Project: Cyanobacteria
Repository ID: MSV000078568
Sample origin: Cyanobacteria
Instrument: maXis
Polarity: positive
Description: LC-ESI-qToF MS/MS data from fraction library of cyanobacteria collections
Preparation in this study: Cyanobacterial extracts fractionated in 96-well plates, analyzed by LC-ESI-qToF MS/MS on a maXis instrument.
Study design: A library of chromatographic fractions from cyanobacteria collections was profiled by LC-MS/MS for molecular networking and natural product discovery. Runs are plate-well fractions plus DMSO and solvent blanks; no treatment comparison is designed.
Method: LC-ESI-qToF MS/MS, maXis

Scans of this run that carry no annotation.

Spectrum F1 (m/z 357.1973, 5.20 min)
270.159 , 999
229.119 , 450
311.160 , 247
271.164 , 158
149.057 , 120
189.086 , 91
153.053 , 81
355.184 , 76
339.165 , 75
340.199 , 74
190.097 , 73
355.150 , 70
229.081 , 69
204.115 , 66
331.159 , 64
233.118 , 63
269.158 , 62
193.083 , 61
325.177 , 61
287.165 , 58
310.150 , 58
207.806 , 58
312.167 , 57
230.124 , 56
150.066 , 54
175.109 , 49
302.142 , 49
339.192 , 48

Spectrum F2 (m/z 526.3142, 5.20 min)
390.235 , 999
275.201 , 945
145.108 , 824
179.140 , 756
261.172 , 756
306.143 , 716
207.116 , 702
131.079 , 688
122.058 , 648
161.101 , 648
169.104 , 648
189.164 , 648
201.134 , 635
217.120 , 635
315.140 , 635
409.291 , 621
219.072 , 607
346.203 , 607
474.183 , 607
135.124 , 594
225.158 , 594
311.192 , 594
331.151 , 594
221.135 , 581
247.087 , 581
309.215 , 581
223.173 , 554
251.101 , 554

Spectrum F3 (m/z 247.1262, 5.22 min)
247.129 , 999
229.077 , 182
135.052 , 172
209.085 , 129
117.050 , 104
145.096 , 101
192.095 , 96
237.102 , 96
199.073 , 94
184.088 , 92
193.098 , 90
175.094 , 89
161.010 , 85
107.089 , 80
149.099 , 80
243.093 , 80
105.070 , 78
175.151 , 78
196.091 , 78
211.067 , 78
131.085 , 76
132.053 , 76
174.086 , 76
215.037 , 76
145.055 , 73
203.106 , 73
153.016 , 71
165.122 , 71

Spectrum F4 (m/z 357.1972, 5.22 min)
270.160 , 999
311.161 , 665
229.122 , 455
271.165 , 235
355.187 , 175
190.095 , 167
339.191 , 154
230.127 , 126
269.155 , 126
199.109 , 120
189.083 , 116
197.129 , 109
149.055 , 105
215.112 , 101
227.104 , 99
257.111 , 90
287.154 , 80
210.140 , 75
117.076 , 72
161.111 , 70
193.083 , 68
261.110 , 68
337.110 , 68
225.083 , 67
251.092 , 67
259.178 , 67
350.176 , 66
166.060 , 65

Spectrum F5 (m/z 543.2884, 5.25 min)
331.156 , 999
349.168 , 785
251.092 , 753
332.158 , 746
293.208 , 551
235.125 , 532
275.200 , 519
431.211 , 513
197.123 , 428
181.056 , 409
310.136 , 409
247.136 , 396
261.069 , 389
398.759 , 389
541.257 , 376
535.075 , 370
442.322 , 363
249.137 , 357
269.108 , 350
347.185 , 350
222.095 , 344
375.198 , 344
136.130 , 337
247.206 , 324
375.279 , 324
355.158 , 311
487.111 , 311
540.336 , 311

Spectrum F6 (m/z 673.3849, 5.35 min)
347.220 , 999
348.221 , 238
363.190 , 218
341.207 , 145
335.219 , 140
483.162 , 138
573.309 , 108
403.271 , 106
344.177 , 102
275.109 , 98
340.176 , 98
265.976 , 96
387.083 , 96
371.081 , 92
323.197 , 90
353.140 , 90
359.251 , 90
533.227 , 90
671.371 , 90
393.176 , 87
271.134 , 85
335.144 , 85
390.092 , 85
358.214 , 83
385.225 , 83
548.095 , 83
361.181 , 81
363.124 , 79

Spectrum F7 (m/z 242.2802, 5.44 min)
135.117 , 999
174.078 , 970
200.107 , 929
199.101 , 915
223.066 , 816
183.085 , 774
212.097 , 774
116.975 , 760
153.095 , 760
198.105 , 760
91.056 , 746
187.089 , 717
178.095 , 689
159.067 , 675
171.111 , 675
183.109 , 675
190.054 , 675
113.058 , 661
219.072 , 661
189.068 , 647
209.108 , 633
128.064 , 619
160.070 , 619
180.983 , 619
181.100 , 619
167.004 , 605
199.151 , 605
123.015 , 591

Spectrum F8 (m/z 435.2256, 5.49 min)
293.137 , 999
294.137 , 407
287.158 , 162
357.202 , 161
193.081 , 129
415.241 , 121
432.272 , 121
349.174 , 113
358.221 , 106
371.220 , 106
188.117 , 93
133.098 , 84
295.177 , 84
173.091 , 82
85.917 , 79
293.097 , 77
315.196 , 76
339.190 , 76
366.125 , 74
207.173 , 72
233.117 , 72
373.159 , 72
391.181 , 72
432.239 , 72
433.258 , 72
107.083 , 71
192.109 , 71
229.020 , 71

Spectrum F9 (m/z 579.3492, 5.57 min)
301.173 , 999
321.129 , 438
302.178 , 323
321.183 , 265
279.194 , 228
322.177 , 122
322.132 , 117
163.110 , 116
308.234 , 116
544.305 , 109
547.325 , 108
163.993 , 97
537.358 , 94
563.438 , 94
289.217 , 87
544.043 , 87
119.080 , 81
320.137 , 81
504.095 , 81
124.121 , 79
207.101 , 79
563.353 , 78
265.087 , 76
324.216 , 76
159.119 , 75
275.078 , 75
323.188 , 73
560.359 , 73

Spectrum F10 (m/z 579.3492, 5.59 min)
301.175 , 999
302.175 , 242
321.129 , 242
321.185 , 165
279.198 , 112
577.332 , 105
322.139 , 94
263.121 , 90
304.193 , 80
307.223 , 75
298.909 , 71
320.148 , 70
143.085 , 69
289.106 , 69
302.210 , 68
190.134 , 65
197.135 , 65
225.188 , 65
319.138 , 65
105.073 , 64
184.972 , 64
356.266 , 64
216.163 , 61
388.195 , 60
392.954 , 60
176.043 , 59
185.132 , 59
230.127 , 59

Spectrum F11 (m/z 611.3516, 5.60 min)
357.205 , 999
279.193 , 861
301.175 , 380
231.097 , 243
339.193 , 169
358.206 , 163
191.068 , 106
280.197 , 91
213.122 , 79
355.161 , 70
179.067 , 47
302.181 , 38
230.132 , 31
232.103 , 31
281.139 , 30
359.214 , 30
150.068 , 30
219.095 , 29
340.195 , 28
373.160 , 28
295.158 , 27
281.193 , 26
214.132 , 25
337.177 , 22
313.164 , 20

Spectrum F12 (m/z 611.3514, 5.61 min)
279.193 , 999
357.204 , 868
231.099 , 326
301.175 , 270
280.197 , 179
213.126 , 175
358.207 , 168
355.160 , 135
191.069 , 125
339.191 , 121
302.182 , 73
150.063 , 70
340.196 , 63
179.070 , 55
337.174 , 52
295.156 , 46
232.102 , 43
337.141 , 43
347.222 , 42
217.094 , 40
263.132 , 40
176.939 , 34
311.162 , 34
373.166 , 34
229.089 , 33
137.071 , 32
283.124 , 32
313.165 , 32

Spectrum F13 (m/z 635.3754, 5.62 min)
301.176 , 999
302.180 , 413
379.184 , 362
361.170 , 107
345.205 , 96
380.187 , 94
279.104 , 81
303.179 , 77
277.102 , 74
172.051 , 69
347.217 , 67
348.220 , 66
158.941 , 58
351.223 , 55
633.362 , 53
161.134 , 52
215.064 , 51
219.131 , 51
193.073 , 51
281.148 , 51
358.217 , 51
223.025 , 49
316.126 , 49
633.414 , 49
135.082 , 48
280.125 , 48
300.082 , 48
379.120 , 48

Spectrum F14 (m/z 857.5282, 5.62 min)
301.175 , 999
295.158 , 929
551.362 , 871
313.170 , 596
587.360 , 520
605.377 , 504
349.169 , 490
331.155 , 480
552.363 , 429
302.177 , 289
314.177 , 277
263.129 , 202
467.268 , 198
296.158 , 185
547.325 , 185
579.357 , 183
604.337 , 148
580.351 , 145
507.299 , 142
548.340 , 140
588.362 , 137
309.139 , 130
251.092 , 128
291.122 , 127
367.178 , 113
468.272 , 105
517.322 , 102
243.093 , 98

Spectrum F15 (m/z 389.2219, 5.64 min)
279.193 , 999
280.197 , 197
387.207 , 150
345.200 , 147
349.212 , 137
334.248 , 132
300.166 , 130
347.177 , 130
370.207 , 122
338.240 , 120
341.200 , 120
133.100 , 117
168.073 , 117
177.150 , 117
181.085 , 117
197.132 , 112
310.133 , 110
331.191 , 110
157.037 , 107
190.041 , 107
208.139 , 107
279.253 , 107
376.664 , 107
313.161 , 105
313.185 , 102
355.180 , 102
143.084 , 100
189.092 , 100

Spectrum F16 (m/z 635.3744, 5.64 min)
301.175 , 999
302.176 , 250
379.187 , 205
213.049 , 165
361.172 , 139
329.155 , 83
633.371 , 80
171.113 , 73
299.140 , 63
317.224 , 62
331.155 , 62
592.526 , 61
380.200 , 60
241.084 , 57
555.367 , 57
170.983 , 56
311.141 , 55
362.176 , 55
537.407 , 54
207.104 , 53
244.152 , 53
201.167 , 52
212.950 , 52
189.052 , 50
263.179 , 50
159.117 , 49
299.195 , 49
311.094 , 46

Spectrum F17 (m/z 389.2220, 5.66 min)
279.193 , 999
347.183 , 199
280.198 , 187
373.235 , 154
386.243 , 127
387.212 , 122
319.187 , 113
273.171 , 108
295.158 , 106
134.071 , 103
331.148 , 97
151.119 , 95
275.118 , 95
201.167 , 92
229.038 , 92
209.076 , 91
150.079 , 87
159.119 , 87
219.098 , 87
328.246 , 87
289.184 , 84
387.114 , 81
136.037 , 79
177.058 , 79
329.142 , 78
133.107 , 76
167.033 , 76
242.132 , 76

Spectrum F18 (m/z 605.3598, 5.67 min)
347.219 , 999
348.223 , 176
587.343 , 173
295.161 , 168
349.235 , 131
349.172 , 124
467.263 , 115
605.366 , 110
350.173 , 109
313.170 , 102
169.016 , 98
282.130 , 94
585.409 , 90
280.192 , 88
332.173 , 83
361.150 , 83
181.055 , 82
333.177 , 80
242.282 , 79
269.215 , 79
104.063 , 77
173.134 , 75
507.766 , 75
373.185 , 72
370.238 , 71
173.063 , 69
184.123 , 69
277.175 , 69

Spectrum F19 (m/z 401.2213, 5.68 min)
301.171 , 999
373.168 , 952
148.122 , 856
399.308 , 809
252.949 , 761
257.189 , 714
278.094 , 714
175.077 , 690
341.208 , 690
302.178 , 678
399.211 , 666
381.675 , 654
135.087 , 619
330.257 , 619
261.036 , 607
149.135 , 595
250.106 , 595
241.065 , 583
315.165 , 583
165.090 , 571
199.075 , 571
282.097 , 571
211.136 , 559
384.233 , 559
279.158 , 547
356.160 , 547
383.734 , 547
159.077 , 535

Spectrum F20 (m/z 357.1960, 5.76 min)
279.194 , 999
280.197 , 217
151.039 , 163
253.158 , 155
355.184 , 92
281.195 , 87
205.096 , 74
231.096 , 73
312.143 , 62
271.128 , 59
313.169 , 59
254.171 , 57
227.102 , 57
323.203 , 57
191.065 , 55
270.157 , 53
339.188 , 53
192.076 , 53
329.146 , 52
355.154 , 51
191.101 , 48
299.195 , 46
217.088 , 45
311.166 , 42
337.123 , 41
204.188 , 40
212.097 , 40
240.812 , 40

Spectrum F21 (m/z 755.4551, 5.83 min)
389.230 , 999
391.244 , 310
390.233 , 308
422.297 , 39
392.245 , 32
385.256 , 30
348.182 , 29
362.237 , 27
349.196 , 26
320.024 , 26
393.262 , 24
432.256 , 21

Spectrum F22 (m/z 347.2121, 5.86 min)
285.218 , 999
207.114 , 722
207.174 , 674
289.180 , 587
179.143 , 500
315.122 , 484
163.072 , 476
143.087 , 444
144.072 , 444
171.113 , 420
132.090 , 412
169.014 , 412
233.155 , 397
147.121 , 388
189.101 , 388
263.098 , 388
321.096 , 380
157.102 , 373
313.210 , 373
225.164 , 365
158.094 , 357
243.171 , 357
258.232 , 357
329.202 , 357
116.017 , 349
123.113 , 349
146.073 , 349
169.097 , 349

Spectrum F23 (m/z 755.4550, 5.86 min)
389.230 , 999
391.244 , 228
390.233 , 176
392.244 , 66
421.292 , 38
422.297 , 37
291.159 , 33
219.131 , 30
361.230 , 30
385.239 , 25
143.089 , 23
338.137 , 22
349.196 , 22
319.182 , 22
382.678 , 22
389.066 , 21
347.175 , 20
427.272 , 20

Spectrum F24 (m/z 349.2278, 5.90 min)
347.219 , 999
291.194 , 133
307.193 , 111
207.117 , 100
207.173 , 66
198.107 , 55
287.125 , 52
329.136 , 52
269.179 , 48
154.067 , 47
189.093 , 47
265.142 , 47
225.077 , 47
238.092 , 46
126.951 , 45
290.156 , 45
270.150 , 44
293.689 , 44
303.186 , 44
123.082 , 43
271.164 , 43
302.174 , 43
133.070 , 43
341.847 , 43
105.038 , 42
183.116 , 42
251.167 , 42
251.092 , 41

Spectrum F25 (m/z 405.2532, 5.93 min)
402.238 , 999
307.192 , 884
403.214 , 803
229.079 , 781
115.039 , 712
119.089 , 689
158.034 , 677
291.235 , 666
277.215 , 654
327.047 , 643
263.131 , 631
347.201 , 631
123.086 , 620
191.109 , 585
275.161 , 585
305.210 , 585
388.207 , 563
202.162 , 540
262.086 , 540
212.997 , 528
248.136 , 528
375.248 , 528
279.190 , 517
360.202 , 517
384.148 , 517
402.360 , 517
403.175 , 517
202.015 , 505

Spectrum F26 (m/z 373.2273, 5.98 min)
371.166 , 999
371.219 , 820
209.053 , 749
185.132 , 740
265.149 , 549
181.106 , 540
282.144 , 530
119.046 , 520
162.138 , 520
163.843 , 490
259.120 , 490
273.148 , 490
295.198 , 490
313.165 , 490
191.035 , 480
135.995 , 470
138.054 , 470
263.133 , 470
275.092 , 460
298.985 , 460
333.189 , 460
203.032 , 450
330.160 , 450
163.113 , 440
235.071 , 440
182.173 , 430
183.160 , 430
355.229 , 430

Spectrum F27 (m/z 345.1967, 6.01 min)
343.224 , 999
285.224 , 738
145.098 , 591
267.210 , 591
286.221 , 563
157.100 , 556
326.224 , 506
133.103 , 500
202.176 , 478
237.143 , 450
219.068 , 401
271.171 , 387
307.876 , 380
120.090 , 373
207.112 , 373
198.102 , 366
235.145 , 366
253.161 , 366
131.085 , 359
206.206 , 359
128.056 , 352
154.074 , 352
155.068 , 352
221.126 , 345
177.092 , 338
265.192 , 338
107.081 , 331
161.093 , 331

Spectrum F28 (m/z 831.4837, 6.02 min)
427.244 , 999
367.224 , 860
428.244 , 216
368.228 , 175
422.294 , 168
301.170 , 127
374.257 , 111
259.139 , 100
330.177 , 96
307.198 , 91
229.118 , 89
717.041 , 86
789.461 , 86
427.333 , 84
432.230 , 84
365.303 , 80
332.158 , 78
421.295 , 78
438.258 , 78
389.234 , 77
684.340 , 77
297.177 , 75
479.237 , 75
295.204 , 73
628.865 , 71
710.332 , 71
739.803 , 71
265.097 , 70

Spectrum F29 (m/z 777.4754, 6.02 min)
375.250 , 999
373.235 , 432
367.224 , 367
427.246 , 268
374.237 , 200
376.255 , 180
428.244 , 133
421.291 , 98
441.221 , 81
331.184 , 78
368.222 , 74
422.300 , 73
377.253 , 53
423.298 , 51
369.220 , 50
362.709 , 46
221.156 , 45
296.160 , 44
336.211 , 40
426.227 , 37
430.255 , 37
382.234 , 36
429.237 , 36
376.814 , 36
171.121 , 35
383.282 , 35
173.131 , 34
180.862 , 34

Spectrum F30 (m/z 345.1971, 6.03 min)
343.230 , 999
161.131 , 535
325.211 , 464
145.106 , 414
186.141 , 400
189.167 , 378
208.030 , 371
286.186 , 371
217.147 , 364
211.026 , 357
117.141 , 349
129.061 , 349
299.171 , 349
161.094 , 343
167.079 , 343
213.139 , 343
223.102 , 343
240.225 , 343
216.183 , 335
175.146 , 328
287.160 , 328
199.156 , 321
207.124 , 321
215.138 , 321
111.114 , 314
195.092 , 314
289.204 , 314
301.195 , 314
